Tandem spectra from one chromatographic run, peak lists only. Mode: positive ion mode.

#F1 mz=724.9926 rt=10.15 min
high, > 33 % at m/z 200.1245, 704.4713, 704.9828.
mid, 8–33 % at m/z 722.5103.

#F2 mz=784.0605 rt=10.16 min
high, > 33 % at m/z 184.0752, 186.1227, 389.2438, 447.2936, 505.3521, 563.3743, 621.4119, 679.4629.

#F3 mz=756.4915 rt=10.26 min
high, > 33 % at m/z 756.4966.
low, ≤ 8 % at m/z 87.0448, 184.0739, 733.4834, 733.9901.

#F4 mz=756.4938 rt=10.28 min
high, > 33 % at m/z 756.4912.
low, ≤ 8 % at m/z 87.0449, 184.0753, 359.2049, 476.2930, 533.3330, 591.3826, 733.4518, 733.4994, 733.9938, 734.4955.

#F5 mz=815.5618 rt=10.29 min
high, > 33 % at m/z 815.5615.
low, ≤ 8 % at m/z 115.0707, 175.1315, 184.0727, 563.3810, 737.4969.

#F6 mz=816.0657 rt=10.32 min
high, > 33 % at m/z 816.0633.
mid, 8–33 % at m/z 814.5541.
low, ≤ 8 % at m/z 117.0920, 157.1026, 175.1346, 184.0735, 206.1369, 389.2490, 447.3005, 505.3351, 563.3873, 621.4310, 679.4633.

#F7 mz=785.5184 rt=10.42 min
high, > 33 % at m/z 785.5152.
low, ≤ 8 % at m/z 184.0730, 190.9037, 261.1676, 284.8163, 417.2477, 649.4180, 762.5167, 763.0136, 763.5139, 783.1770.

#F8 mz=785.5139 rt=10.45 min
high, > 33 % at m/z 785.5149.
low, ≤ 8 % at m/z 184.0747, 475.2872, 533.3341, 591.3784, 649.3906, 762.5089, 763.0082, 763.5234.

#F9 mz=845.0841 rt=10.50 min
high, > 33 % at m/z 845.0839.
mid, 8–33 % at m/z 843.5712.
low, ≤ 8 % at m/z 157.1009, 389.2512, 447.2979, 621.4203, 622.4315, 676.5626, 679.4664, 737.5102, 843.5065.

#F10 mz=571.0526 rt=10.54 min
high, > 33 % at m/z 570.7156, 571.0521, 571.3862.
low, ≤ 8 % at m/z 570.0420.

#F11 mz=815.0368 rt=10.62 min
high, > 33 % at m/z 815.0371.
low, ≤ 8 % at m/z 87.0436, 184.0747, 200.1222, 261.1652, 475.2915, 533.3312, 591.3743, 707.4576, 765.5052, 791.5346, 792.0414, 792.5190, 812.5587.

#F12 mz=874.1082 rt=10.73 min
high, > 33 % at m/z 874.1055.
low, ≤ 8 % at m/z 117.0921, 186.1249, 215.1452, 233.1783, 389.2567, 447.2846, 505.3357, 563.3784, 564.3814, 621.4236, 622.4136, 679.4583, 737.5094, 872.5986.

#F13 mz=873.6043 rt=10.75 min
high, > 33 % at m/z 873.6036.
low, ≤ 8 % at m/z 117.0872, 157.1036, 175.1329, 186.1214, 273.1914, 389.2485, 447.2914, 505.3379, 563.3688, 564.3835, 620.4105, 621.4146, 622.4227, 679.4617, 680.4658, 737.4974, 738.5012, 795.5463.

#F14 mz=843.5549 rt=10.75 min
high, > 33 % at m/z 843.5558.
low, ≤ 8 % at m/z 200.1168, 359.2045, 417.2475, 475.2863, 533.3305, 591.3742, 649.4161, 765.4963, 820.5555, 821.0510, 821.5618, 841.0856, 841.5513.

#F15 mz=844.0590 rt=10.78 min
high, > 33 % at m/z 844.0577.
low, ≤ 8 % at m/z 99.0813, 157.1213, 200.1241, 417.2501, 475.2879, 533.3295, 591.3734, 649.4135, 707.4629, 765.5008, 820.5552, 821.0488, 821.5594, 823.5742.

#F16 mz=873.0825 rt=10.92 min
high, > 33 % at m/z 873.0788.
low, ≤ 8 % at m/z 87.0441, 417.2462, 475.2893, 533.3377, 591.3719, 649.4133, 765.5023, 766.5012, 823.5538, 850.0635, 870.0938, 870.6055, 871.0989.

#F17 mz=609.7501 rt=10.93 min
high, > 33 % at m/z 609.7491.
low, ≤ 8 % at m/z 299.3014, 310.3104, 327.3392, 607.5181.

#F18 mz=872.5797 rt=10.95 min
high, > 33 % at m/z 872.5767.
low, ≤ 8 % at m/z 81.0314, 87.0419, 157.1190, 200.1207, 229.1369, 258.1644, 287.1895, 417.2442, 475.2895, 476.2970, 533.3268, 534.3313, 591.3672, 649.4149, 650.4218, 707.4554, 765.4937, 766.5029, 823.5463, 849.5751, 850.0833, 870.1071, 870.5859.

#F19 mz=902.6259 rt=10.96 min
high, > 33 % at m/z 902.6236.
low, ≤ 8 % at m/z 175.1353, 186.1259, 215.1438, 233.1726, 447.2886, 505.3368, 563.3748, 621.4240, 679.4563, 737.5025, 738.5101, 814.5345, 853.5856, 872.5749, 873.0865, 873.5743.

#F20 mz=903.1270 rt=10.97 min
high, > 33 % at m/z 903.1270.
low, ≤ 8 % at m/z 117.0895, 244.1667, 313.1981, 389.2493, 447.2942, 563.3799, 564.3824, 621.4168, 622.4232, 679.4625, 737.5002, 795.5400, 853.6016, 901.6122.

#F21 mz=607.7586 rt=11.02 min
high, > 33 % at m/z 190.9040, 389.2495, 447.2885, 525.3511, 605.4111.

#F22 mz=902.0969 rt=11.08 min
high, > 33 % at m/z 902.0996.
low, ≤ 8 % at m/z 87.0442, 200.1231, 417.2477, 475.2909, 591.3674, 649.4246, 650.4014, 707.4538, 765.5034, 823.5398, 824.5413, 899.1390, 899.6405, 900.1304.

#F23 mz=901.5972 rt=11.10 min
high, > 33 % at m/z 901.5984.
low, ≤ 8 % at m/z 87.0465, 117.0918, 175.1351, 200.1193, 229.1443, 359.2064, 417.2473, 475.2882, 476.2857, 533.3348, 534.3265, 591.3679, 649.4141, 707.4560, 708.4604, 765.5033, 766.4952, 823.5480, 878.6293, 879.0908, 879.6095, 881.5742, 899.1282, 899.6083.

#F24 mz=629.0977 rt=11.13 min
high, > 33 % at m/z 629.0969.
low, ≤ 8 % at m/z 190.9043, 438.2889, 447.2901, 621.4241, 625.9048.

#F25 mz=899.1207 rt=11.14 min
high, > 33 % at m/z 99.0817, 117.0906, 157.1251, 203.1313, 258.1627, 316.2010, 417.2398, 475.2838, 533.3186, 591.3701, 649.4111, 707.4579, 765.5000, 766.5103, 823.5433, 879.1096, 882.6246, 899.1301.

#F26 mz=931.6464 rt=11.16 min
high, > 33 % at m/z 931.6456.
low, ≤ 8 % at m/z 87.0454, 505.3344, 506.3383, 621.4182, 679.4617, 795.5453.

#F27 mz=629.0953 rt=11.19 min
high, > 33 % at m/z 629.0953.
low, ≤ 8 % at m/z 313.1974, 351.2209, 371.2350, 389.2482, 438.2880, 447.2921, 467.3156, 496.3294, 505.3276, 525.3554, 563.3867, 621.4226.

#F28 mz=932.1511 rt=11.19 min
high, > 33 % at m/z 932.1481.
mid, 8–33 % at m/z 930.6243.
low, ≤ 8 % at m/z 157.1217, 175.1330, 186.1282, 447.2948, 505.3232, 563.3801, 621.4204, 680.4667, 737.5153, 796.5489.

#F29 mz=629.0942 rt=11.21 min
high, > 33 % at m/z 629.0953.
low, ≤ 8 % at m/z 186.1230, 313.1931, 371.2402, 380.2522, 389.2524, 409.2733, 438.2795, 447.2989, 505.3336, 525.3648, 563.3687, 621.4103.

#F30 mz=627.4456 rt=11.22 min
high, > 33 % at m/z 624.0381, 624.3832.
mid, 8–33 % at m/z 380.2338, 380.7460, 389.2549, 409.2638, 429.2880, 438.2919, 447.2926, 505.3123, 542.0165, 563.3785, 621.4179, 623.8683, 625.0402, 625.3110, 625.3927.

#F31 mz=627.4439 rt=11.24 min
high, > 33 % at m/z 624.0347.
mid, 8–33 % at m/z 331.2086, 389.2468, 409.2662, 409.7627, 438.2863, 447.2914, 467.3099, 505.3430, 542.0167, 563.3758, 613.0734, 613.4135, 621.4259, 624.3805, 625.0403, 625.3096, 625.3900.
low, ≤ 8 % at m/z 525.8571.

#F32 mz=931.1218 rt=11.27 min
high, > 33 % at m/z 931.1232.
low, ≤ 8 % at m/z 99.0814, 157.1243, 229.1421, 244.1668, 417.2491, 447.2965, 475.2953, 533.3308, 591.3753, 621.4300, 649.4150, 679.4647, 707.4547, 765.5044, 823.5165, 844.0622, 853.5934, 908.6202, 928.1296, 928.6288, 929.1516.

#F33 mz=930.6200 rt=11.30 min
high, > 33 % at m/z 930.6193.
low, ≤ 8 % at m/z 87.0459, 117.0899, 157.1238, 200.1194, 203.1242, 229.1409, 359.2061, 417.2441, 475.2939, 533.3260, 591.3710, 649.4180, 707.4493, 765.4986, 766.5069, 823.5454, 881.5739, 907.6109, 928.1337, 928.6288.

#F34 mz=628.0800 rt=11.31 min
high, > 33 % at m/z 628.0795.
low, ≤ 8 % at m/z 612.7416, 613.0806, 625.0361, 625.3049, 625.3898.

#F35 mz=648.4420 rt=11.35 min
high, > 33 % at m/z 648.4416.
low, ≤ 8 % at m/z 447.3027.

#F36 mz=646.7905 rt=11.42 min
high, > 33 % at m/z 389.2412, 409.2715, 429.2826, 438.2785, 496.3247, 563.3771, 632.0958.

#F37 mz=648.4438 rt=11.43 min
high, > 33 % at m/z 648.4435.
low, ≤ 8 % at m/z 215.1418, 244.1610, 351.2229, 380.2527, 389.2465, 409.2594, 410.2792, 438.2906, 447.2983, 458.3078, 467.3070, 496.3308, 505.3360, 563.3764, 621.4290, 632.0798, 632.7601.

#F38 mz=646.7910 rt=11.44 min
high, > 33 % at m/z 117.0898, 175.1353, 380.2407, 380.7452, 389.2465, 409.2708, 438.2914, 438.7833, 447.2884, 467.3100, 467.8137, 496.3299, 505.3329, 563.3798, 621.4247, 632.0884, 632.4243, 632.7608.

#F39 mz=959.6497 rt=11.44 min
high, > 33 % at m/z 959.6420.
low, ≤ 8 % at m/z 200.1185, 447.2958, 475.2913, 563.3774, 707.4612, 795.5370, 930.6066.

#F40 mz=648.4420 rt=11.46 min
high, > 33 % at m/z 648.4422.
low, ≤ 8 % at m/z 99.0798, 175.1300, 313.2023, 351.2260, 380.2415, 389.2545, 409.2711, 409.7674, 438.2880, 447.2945, 467.3107, 467.8109, 496.3329, 505.3399, 525.8543, 533.3330, 554.3690, 563.3806, 603.4052, 621.4172, 632.0897, 632.4313, 632.7610, 633.0972.

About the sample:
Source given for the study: food metagenome
MS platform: maXis
Extract: ethanol-water
Method: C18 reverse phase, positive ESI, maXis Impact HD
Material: food
Dataset: GFOP - Food - Plate1-26;28
MassIVE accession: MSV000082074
